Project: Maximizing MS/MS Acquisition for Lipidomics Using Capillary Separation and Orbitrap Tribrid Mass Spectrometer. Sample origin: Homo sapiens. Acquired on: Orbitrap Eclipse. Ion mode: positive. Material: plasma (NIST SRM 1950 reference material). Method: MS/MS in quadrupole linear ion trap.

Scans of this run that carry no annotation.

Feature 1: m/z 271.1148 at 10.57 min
57.0490 -- 78 / 81.0631 -- 76 / 83.0171 -- 47 / 87.9941 -- 51 / 95.0460 -- 51 / 109.1180 -- 52 / 123.0370 -- 46 / 130.0231 -- 60 / 142.0430 -- 98 / 158.9280 -- 64 / 169.0891 -- 69 / 197.0930 -- 75 / 229.0690 -- 61 / 253.1480 -- 100

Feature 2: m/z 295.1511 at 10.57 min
56.9991 -- 23 / 73.0851 -- 21 / 85.0010 -- 5 / 91.0210 -- 22 / 123.0691 -- 5 / 137.0661 -- 5 / 221.0831 -- 8 / 225.0000 -- 100 / 226.9830 -- 16 / 277.1331 -- 9

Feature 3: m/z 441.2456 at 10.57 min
99.0250 -- 100 / 102.1351 -- 8 / 123.1210 -- 13 / 133.0201 -- 4 / 184.0101 -- 5 / 202.1200 -- 6 / 234.1761 -- 5 / 285.1690 -- 6 / 351.7810 -- 5 / 352.1700 -- 31

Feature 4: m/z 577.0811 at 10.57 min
102.0980 -- 73 / 103.9621 -- 60 / 123.0720 -- 44 / 133.1041 -- 43 / 202.0081 -- 100 / 203.0370 -- 42 / 326.2220 -- 56 / 335.1440 -- 32 / 354.8951 -- 28 / 376.0240 -- 30 / 384.4660 -- 27 / 426.4380 -- 27 / 476.7530 -- 49 / 526.8250 -- 36

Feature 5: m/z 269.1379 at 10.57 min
54.9691 -- 28 / 55.9700 -- 11 / 56.9540 -- 18 / 68.9460 -- 14 / 71.0630 -- 13 / 88.1160 -- 7 / 99.0380 -- 100 / 100.1150 -- 44 / 103.0340 -- 7 / 138.1491 -- 11 / 157.9691 -- 18 / 210.1691 -- 8 / 227.9820 -- 16 / 242.1260 -- 7

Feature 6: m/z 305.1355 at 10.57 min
81.0170 -- 12 / 84.0871 -- 12 / 102.1310 -- 9 / 109.0601 -- 10 / 111.0600 -- 11 / 112.1321 -- 8 / 113.0180 -- 11 / 123.0910 -- 19 / 135.0550 -- 10 / 145.0081 -- 10 / 164.0150 -- 100 / 245.1470 -- 14 / 259.1041 -- 8 / 287.2540 -- 20

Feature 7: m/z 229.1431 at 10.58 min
54.9561 -- 12 / 66.9840 -- 8 / 69.0071 -- 16 / 81.1020 -- 6 / 83.0461 -- 7 / 88.0380 -- 6 / 95.0250 -- 9 / 96.1001 -- 5 / 100.0601 -- 100 / 107.9640 -- 22 / 109.0311 -- 7 / 114.0640 -- 10 / 115.0390 -- 8 / 150.9980 -- 6

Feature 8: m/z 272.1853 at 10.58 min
56.9911 -- 22 / 57.9950 -- 26 / 83.0080 -- 10 / 85.0870 -- 11 / 86.0361 -- 10 / 100.0681 -- 11 / 109.1420 -- 16 / 115.0421 -- 13 / 123.0930 -- 13 / 135.0231 -- 9 / 149.0990 -- 9 / 195.2101 -- 100 / 254.0860 -- 15 / 255.0410 -- 21

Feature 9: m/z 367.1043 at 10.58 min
58.9541 -- 7 / 83.9740 -- 4 / 123.1610 -- 8 / 202.1410 -- 6 / 203.0550 -- 100 / 225.9710 -- 9 / 243.9751 -- 16 / 307.1801 -- 6

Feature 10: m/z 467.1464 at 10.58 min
81.0030 -- 6 / 123.0750 -- 17 / 181.0100 -- 13 / 184.1250 -- 7 / 202.1771 -- 6 / 337.0760 -- 11 / 337.9691 -- 9 / 338.2750 -- 6 / 393.2530 -- 29 / 394.1480 -- 100 / 411.1560 -- 27 / 449.1530 -- 9 / 449.8350 -- 6 / 450.1960 -- 18

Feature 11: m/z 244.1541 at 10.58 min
54.9610 -- 100 / 56.9341 -- 14 / 72.9380 -- 26 / 81.0490 -- 19 / 84.9831 -- 22 / 95.0690 -- 16 / 111.9840 -- 18 / 129.9310 -- 15 / 159.9890 -- 37 / 163.0520 -- 28 / 180.0910 -- 40 / 198.2401 -- 14 / 216.0930 -- 22 / 226.1600 -- 78

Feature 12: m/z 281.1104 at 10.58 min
56.9501 -- 47 / 68.9280 -- 31 / 72.9281 -- 59 / 83.0380 -- 31 / 91.0080 -- 31 / 97.0660 -- 31 / 117.0051 -- 100 / 133.0150 -- 36 / 162.9751 -- 59 / 164.0121 -- 44 / 164.9720 -- 47 / 263.1530 -- 45 / 264.9450 -- 43 / 266.8050 -- 32
